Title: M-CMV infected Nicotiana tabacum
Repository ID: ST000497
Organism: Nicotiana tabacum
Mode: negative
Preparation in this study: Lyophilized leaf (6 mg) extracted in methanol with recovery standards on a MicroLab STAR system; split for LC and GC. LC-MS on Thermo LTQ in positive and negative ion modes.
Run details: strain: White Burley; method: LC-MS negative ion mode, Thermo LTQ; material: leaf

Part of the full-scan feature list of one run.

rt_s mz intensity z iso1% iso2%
176 398.9 9.3e4 - - -
176 401.0 3.2e4 - - -
176 419.2 1.1e4 1 21 -
176 243.9 9.6e3 - - -
176 281.9 9.5e3 - - -
176 421.2 9.4e3 1 18 26
176 600.1 8.2e3 1 27 -
176 259.8 7.2e3 - - -
176 618.3 7.0e3 - - -
176 634.2 6.0e3 1 49 -
177 269.1 2.1e4 1 18 8
177 468.0 1.7e4 1 29 -
178 702.4 3.4e5 1 37 9
178 350.7 1.2e4 - - -
178 724.4 7.5e3 1 40 17
179 681.1 2.8e4 1 33 12
180 366.2 7.1e3 1 23 -
181 331.1 1.4e4 1 20 8
182 716.3 6.1e4 1 39 9
183 255.1 2.6e4 1 16 -
184 188.9 4.0e4 1 14 -
184 190.9 2.7e4 1 12 18
184 485.3 6.8e3 1 28 11
185 684.4 3.3e4 1 37 -
185 551.3 6.7e3 1 25 9
185 716.4 6.0e4 1 33 10
185 686.4 4.5e4 1 36 12
185 385.2 2.4e4 1 24 -
186 702.3 2.7e5 1 33 8
186 350.7 8.2e3 - - -
186 724.3 7.7e3 1 53 22
187 730.4 5.9e3 1 49 -
188 387.2 4.3e4 1 19 4
188 430.9 3.4e4 1 20 -
188 430.3 6.0e3 - - -
189 385.3 7.6e3 - - -
190 484.8 1.6e4 - - -
190 779.9 9.7e3 1 36 16
191 242.1 5.3e5 1 20 -
191 243.9 4.5e5 1 11 1
191 486.8 4.4e4 1 37 -
191 684.3 2.7e4 1 35 11
191 488.8 2.0e4 1 22 -
191 777.9 1.2e4 1 55 -
191 486.0 1.1e4 - - -
191 509.0 5.9e3 1 33 -
191 716.3 3.1e4 1 39 13
195 535.2 7.6e4 1 28 6
195 598.2 1.0e4 1 28 7
195 698.4 2.1e4 1 38 12
197 684.4 1.8e4 1 34 13
197 502.1 7.4e3 - - -
198 730.4 8.5e3 1 42 18
200 417.3 6.6e3 - - -
200 837.3 8.2e3 1 56 14
202 821.3 1.7e4 1 37 13
203 417.3 2.1e4 1 23 7
205 685.3 6.5e3 1 45 20
208 449.3 7.8e4 1 23 10
208 454.8 1.1e5 1 16 5
208 411.1 5.2e4 1 22 5
208 837.2 2.4e4 1 43 16
208 221.0 7.2e3 - - -
208 518.1 6.8e3 - - -
210 502.0 1.0e4 1 23 -
210 142.2 6.1e3 - - -
211 600.9 7.8e3 1 30 18
213 144.2 6.0e3 - - -
213 884.4 5.9e3 1 57 16
216 431.3 1.4e4 1 18 -
216 490.4 1.3e4 1 28 7
217 239.1 6.9e3 1 22 -
217 535.3 6.4e3 1 34 -
219 456.9 9.9e3 1 24 -
219 413.1 2.0e4 1 23 -
219 228.3 6.5e3 - - -
220 431.3 3.3e4 1 26 6
220 821.4 1.2e5 1 46 14
224 884.3 1.1e4 1 41 16
225 92.4 1.3e4 - - -
225 891.1 6.0e3 1 37 16
226 803.4 1.2e4 1 59 19
228 852.4 6.0e3 1 56 -
229 453.3 8.3e3 1 22 10
230 835.4 8.3e4 1 43 15
232 369.1 4.5e4 1 20 5
232 412.6 6.9e3 - - -
232 357.2 6.2e3 1 16 -
233 453.4 7.1e3 1 28 -
233 92.3 1.1e4 - - -
234 805.4 7.3e3 1 54 17
237 413.2 1.3e4 1 19 -
238 357.2 6.9e3 1 21 12
240 819.3 2.1e4 1 49 16
240 369.1 7.5e3 1 21 -
242 371.3 3.1e4 1 21 6
242 889.1 7.8e3 1 42 17
242 474.5 7.2e3 1 26 11
243 395.3 9.1e3 1 25 -
245 242.2 5.9e4 1 15 -
248 472.4 8.7e3 1 39 -
248 263.2 7.9e3 - - -
250 158.1 2.4e6 1 8 1
250 805.4 4.7e4 1 53 15
250 92.4 1.2e4 - - -
250 317.3 6.4e3 - - -
250 654.5 6.2e3 1 66 -
251 327.2 5.2e5 1 20 3
251 157.2 2.6e5 - - -
251 156.2 5.1e4 - - -
251 92.9 4.4e4 - - -
251 349.2 1.1e4 1 19 -
251 410.9 7.1e3 - - -
251 155.3 1.3e4 - - -
255 321.2 6.5e3 1 18 -
257 821.4 9.1e3 1 49 14
257 173.0 8.1e3 - - -
257 835.4 1.0e4 1 54 19
258 399.2 8.2e3 1 19 -
265 329.3 1.4e5 1 18 3
266 803.5 2.4e5 1 43 12
266 825.4 9.7e3 1 56 15
267 92.4 1.1e4 - - -
268 329.4 5.2e4 1 20 -
268 353.2 2.1e4 1 21 -
271 409.3 7.2e3 1 25 -
271 456.4 6.3e3 1 22 -
273 311.3 2.2e4 1 20 7
276 146.0 5.8e3 - - -
277 341.3 7.7e3 1 30 -
277 309.2 2.3e4 1 19 -
278 579.3 5.8e3 1 39 -
281 309.2 3.8e4 1 20 -
281 92.2 9.9e3 - - -
281 555.4 7.0e3 1 30 13
281 174.2 6.6e3 - - -
282 453.4 1.1e4 1 24 7
282 83.0 7.1e3 - - -
283 209.1 1.2e4 1 10 -
285 187.1 8.5e3 - - -
285 715.2 7.6e3 1 51 20
286 293.2 2.4e5 1 18 3
286 377.0 1.2e4 1 23 -
286 587.0 9.9e3 - - -
286 569.0 7.2e3 1 23 -
287 305.1 6.7e3 1 27 -
290 447.3 2.2e4 1 22 7
291 311.2 9.2e3 - - -
292 381.1 5.8e3 - - -
292 92.2 8.2e3 - - -
293 483.0 1.5e4 1 28 9
294 197.1 4.1e4 1 12 -
294 423.2 1.6e4 - - -
294 311.3 1.0e4 1 31 -
294 310.4 7.0e3 - - -
295 381.2 7.2e3 1 41 -
295 667.5 7.4e3 - - -
296 309.3 4.0e4 1 18 -
296 503.5 6.6e3 1 34 -
297 435.3 7.8e3 - - -
297 291.3 2.8e4 1 16 -
297 277.2 1.3e4 1 17 -
298 569.4 6.8e3 1 28 12
298 437.3 6.0e3 1 25 -
299 226.2 2.0e4 - - -
300 190.3 8.3e5 1 11 1
300 189.5 2.1e5 - - -
300 188.3 1.4e4 - - -
300 699.2 7.4e3 - - -
301 505.5 1.1e4 1 28 29
301 171.2 1.0e4 - - -
302 309.3 1.0e4 1 32 -
302 292.0 1.5e4 - - -
302 380.9 1.5e4 - - -
302 385.3 9.3e3 - - -
302 380.1 6.9e3 - - -
303 337.2 4.7e4 1 19 -
303 428.7 2.0e4 1 24 -
303 384.8 8.5e3 - - -
303 365.3 1.7e4 1 10 -
303 311.4 1.4e4 - - -
303 307.3 1.0e4 1 18 -
303 250.2 1.0e4 - - -
303 474.7 6.5e3 - - -
304 277.2 1.3e4 1 17 -
304 523.3 8.1e3 - - -
305 424.4 6.5e3 1 34 -
305 483.1 8.3e3 1 28 -
306 447.2 3.6e4 1 19 9
306 437.4 1.3e4 1 24 -
307 365.3 2.1e4 1 23 7
307 321.3 6.2e3 - - -
308 291.3 9.5e4 1 19 -
308 194.1 9.2e3 - - -
308 293.3 1.6e5 1 21 3
309 315.4 9.4e3 - - -
309 699.2 8.8e3 - - -
309 185.1 2.0e4 - - -
309 277.2 1.3e4 1 21 -
310 607.1 1.0e4 1 27 -
